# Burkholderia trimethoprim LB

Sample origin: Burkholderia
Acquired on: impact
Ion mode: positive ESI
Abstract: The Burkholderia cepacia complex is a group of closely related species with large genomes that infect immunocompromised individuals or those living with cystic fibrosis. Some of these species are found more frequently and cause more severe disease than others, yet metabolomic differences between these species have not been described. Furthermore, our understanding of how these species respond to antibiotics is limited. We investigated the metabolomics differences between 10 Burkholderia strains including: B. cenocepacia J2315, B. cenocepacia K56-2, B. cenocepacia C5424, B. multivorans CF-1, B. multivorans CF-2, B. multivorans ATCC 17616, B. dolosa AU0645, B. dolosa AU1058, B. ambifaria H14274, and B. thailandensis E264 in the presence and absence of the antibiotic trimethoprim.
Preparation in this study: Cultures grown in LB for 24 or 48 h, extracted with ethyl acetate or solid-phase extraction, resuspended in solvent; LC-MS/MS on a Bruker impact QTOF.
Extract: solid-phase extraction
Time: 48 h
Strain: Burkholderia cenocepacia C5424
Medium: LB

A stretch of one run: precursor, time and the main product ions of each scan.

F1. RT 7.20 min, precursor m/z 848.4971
70.0644 14
183.1484 6
211.1448 8
229.1543 77
230.1129 9
230.1573 10
244.1302 14
245.1146 17
749.4246 20
749.9282 13
750.4272 8
848.4935 100

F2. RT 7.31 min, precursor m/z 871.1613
70.0649 10
199.1074 9
226.1187 7
227.1028 26
229.1180 8
245.1147 7
296.1963 6
340.1616 12
342.1814 9
344.1817 100
345.1854 18
453.2457 12
455.2658 8
583.3243 17
653.3633 20
842.9883 6
843.4875 8
871.1581 97

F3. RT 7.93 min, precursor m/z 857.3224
70.0648 17
183.1506 4
217.1329 21
229.1548 7
230.1146 3
244.1292 4
245.1134 100
246.1183 10
270.0621 16
369.0945 10
489.2335 21
490.2374 4
613.2122 8
857.3189 17

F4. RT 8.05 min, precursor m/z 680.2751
70.0649 19
116.0695 5
183.1502 4
229.1549 100
230.1586 11
277.0648 28
278.0664 4
305.0607 6
680.2713 5

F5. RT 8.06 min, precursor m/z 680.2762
70.0649 23
229.1547 100
230.1581 13
244.1280 6
277.0640 37
278.0674 5
305.0584 8
680.2720 7

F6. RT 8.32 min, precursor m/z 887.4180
70.0647 7
183.1489 11
211.1438 12
229.1544 100
230.1128 2
230.1573 10
289.0516 3
308.0520 92
309.0542 14
310.0476 6
336.0462 19
337.0488 2
342.2390 3
421.1362 6
439.2904 3
449.1318 18
450.1350 4
887.4122 74

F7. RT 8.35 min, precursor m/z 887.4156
70.0646 7
183.1492 10
211.1439 11
229.1543 95
230.1148 2
230.1580 9
289.0527 3
308.0520 100
309.0543 13
310.0493 5
336.0467 18
337.0504 3
342.2392 3
421.1360 5
439.2924 4
449.1322 16
450.1345 3
887.4123 74

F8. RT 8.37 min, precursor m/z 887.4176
70.0646 8
183.1492 11
211.1436 13
229.1543 99
230.1131 3
230.1573 13
289.0510 3
308.0516 100
309.0541 14
310.0496 7
336.0475 17
337.0489 3
342.2383 3
421.1363 6
439.2918 4
449.1308 16
450.1343 4
887.4121 71

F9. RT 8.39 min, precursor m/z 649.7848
70.0648 21
133.0609 4
155.0809 8
183.1491 10
213.0865 6
217.1330 8
229.1547 4
230.1133 100
231.1170 11
245.1282 6
252.1338 7
270.0615 31
271.0644 4
337.2224 15
365.2181 11
461.1197 8
609.3389 4
649.7795 7

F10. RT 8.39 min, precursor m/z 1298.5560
217.1336 17
229.1544 6
230.1130 25
245.1279 12
270.0627 7
337.2230 45
338.2256 7
365.2184 88
366.2226 13
399.2013 10
440.2485 8
461.1192 9
594.3247 100
595.3279 29
596.3267 7
609.3393 15
838.4453 11
1298.5564 100

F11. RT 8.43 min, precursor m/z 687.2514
70.0644 9
116.0696 6
229.1547 8
230.1124 3
233.1279 4
284.0774 100
285.0811 15
286.0764 9
312.0704 3
409.1253 10
572.1872 14
687.2496 12

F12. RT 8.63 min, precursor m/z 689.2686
70.0644 13
107.0489 4
183.1484 3
228.0152 7
229.1545 100
230.1578 12
279.1336 6
302.0342 3
334.0575 18
335.0595 3

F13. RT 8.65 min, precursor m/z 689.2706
70.0645 14
107.0489 3
228.0153 5
229.1551 100
230.1590 11
270.0609 4
279.1344 7
334.0580 18

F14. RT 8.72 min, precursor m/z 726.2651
70.0648 12
183.1493 3
229.1547 100
230.1579 9
253.9945 2
323.0521 30
324.0557 5
351.0471 2
726.2619 5

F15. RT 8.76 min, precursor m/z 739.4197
70.0653 22
139.0511 6
183.1499 13
199.1075 8
200.1393 7
211.1441 6
218.1501 50
229.1550 100
230.1582 11
270.1450 86
271.1491 13
273.1345 23
301.1295 18
322.1394 6
339.1665 11
439.2917 14
511.2658 10
739.4241 28

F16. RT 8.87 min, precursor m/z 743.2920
70.0651 14
229.1547 100
230.1576 12
323.0523 31
324.0554 5
351.0464 5
635.1613 5
726.2615 16
727.2651 8

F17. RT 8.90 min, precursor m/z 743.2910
70.0646 17
183.1492 4
229.1547 100
230.1580 13
323.0515 32
324.0559 6
351.0477 6
635.1636 4
726.2590 15
727.2665 7

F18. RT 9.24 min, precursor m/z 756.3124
70.0650 8
126.0546 4
195.1130 3
229.1542 3
263.1389 52
264.1424 7
270.0609 16
360.1917 100
361.1958 18
398.2416 5
756.3067 4

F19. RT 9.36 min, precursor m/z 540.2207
70.0649 7
139.0490 6
180.0115 6
222.0588 4
228.0145 59
229.1547 20
265.0769 7
269.0540 8
284.0771 100
285.0790 16
286.0722 6
312.0728 6
409.1264 8
540.2186 10

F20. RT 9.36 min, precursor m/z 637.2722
70.0650 3
116.0702 4
183.1486 3
211.1445 3
228.0146 14
229.1548 4
269.0538 2
284.0777 100
285.0808 14
286.0740 6
312.0721 4
326.2078 5
409.1249 17
410.1293 3
522.2083 13
523.2128 4
637.2723 11

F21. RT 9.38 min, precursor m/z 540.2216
70.0649 6
104.0706 4
139.0506 3
180.0113 7
222.0577 4
228.0144 67
229.0171 7
229.1556 16
230.0112 5
255.0385 5
265.0760 6
269.0545 7
284.0772 100
285.0808 16
286.0736 7
312.0713 6
409.1245 9
540.2171 10

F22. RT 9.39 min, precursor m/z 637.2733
70.0648 3
116.0708 3
183.1500 3
211.1442 4
228.0146 19
229.1543 6
284.0774 100
285.0802 15
286.0738 8
312.0724 4
326.2090 6
409.1255 22
410.1269 4
522.2080 15
523.2106 5
637.2725 11

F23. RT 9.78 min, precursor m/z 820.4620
406.2570 100
407.2599 19
408.2624 3
437.1940 79
438.1970 19

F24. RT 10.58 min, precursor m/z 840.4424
70.0649 10
144.0435 5
183.1489 13
211.1441 8
229.1544 100
230.1588 11
374.1616 39
375.1634 11
402.1567 24
403.1564 8
439.2905 26
612.2911 14
613.2924 6
840.4391 26

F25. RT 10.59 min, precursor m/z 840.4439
70.0648 10
144.0441 6
183.1488 15
229.1540 100
230.1574 13
374.1604 38
375.1631 10
402.1562 25
439.2895 27
440.2924 6
612.2926 16
613.2943 5
840.4363 28

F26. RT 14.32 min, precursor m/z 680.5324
112.0283 4
231.1423 15
350.2585 16
350.7608 7
353.2666 100
354.2698 19
387.2402 6
515.3975 20
515.8986 14

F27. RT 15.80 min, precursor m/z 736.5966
245.1584 2
378.2886 16
378.7910 8
379.2916 2
381.2971 100
382.3005 18
383.3046 1
557.4414 11
557.9431 8
558.4421 3

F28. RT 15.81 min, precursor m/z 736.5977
245.1580 2
378.2885 14
378.7906 8
379.2944 2
381.2971 100
382.3012 19
557.4419 10
557.9437 9
558.4432 3

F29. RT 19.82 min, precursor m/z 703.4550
119.0847 3
703.4526 100

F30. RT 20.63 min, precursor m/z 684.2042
73.0463 100
147.0649 57
149.0446 37
207.0315 45
221.0841 75
222.0848 17
225.0435 34
239.0950 27
266.9981 33
281.0511 31
285.0090 23
341.0174 74
342.0182 21
355.0686 35
359.0282 51
429.0881 41
430.0878 18
684.2005 84

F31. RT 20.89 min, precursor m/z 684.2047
73.0464 100
147.0653 72
149.0447 39
207.0316 45
221.0842 75
225.0435 35
239.0943 27
266.9993 36
281.0511 36
285.0092 23
299.0611 20
341.0180 76
342.0184 25
355.0704 36
359.0287 51
360.0309 17
429.0883 35
684.2010 75

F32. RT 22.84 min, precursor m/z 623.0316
331.9537 29
393.9708 34
413.9761 26
475.9921 26
540.0070 72
558.0166 29
623.0301 100

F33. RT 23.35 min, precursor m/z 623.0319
393.9711 42
413.9791 29
455.9861 25
477.9888 39
540.0068 71
623.0308 100
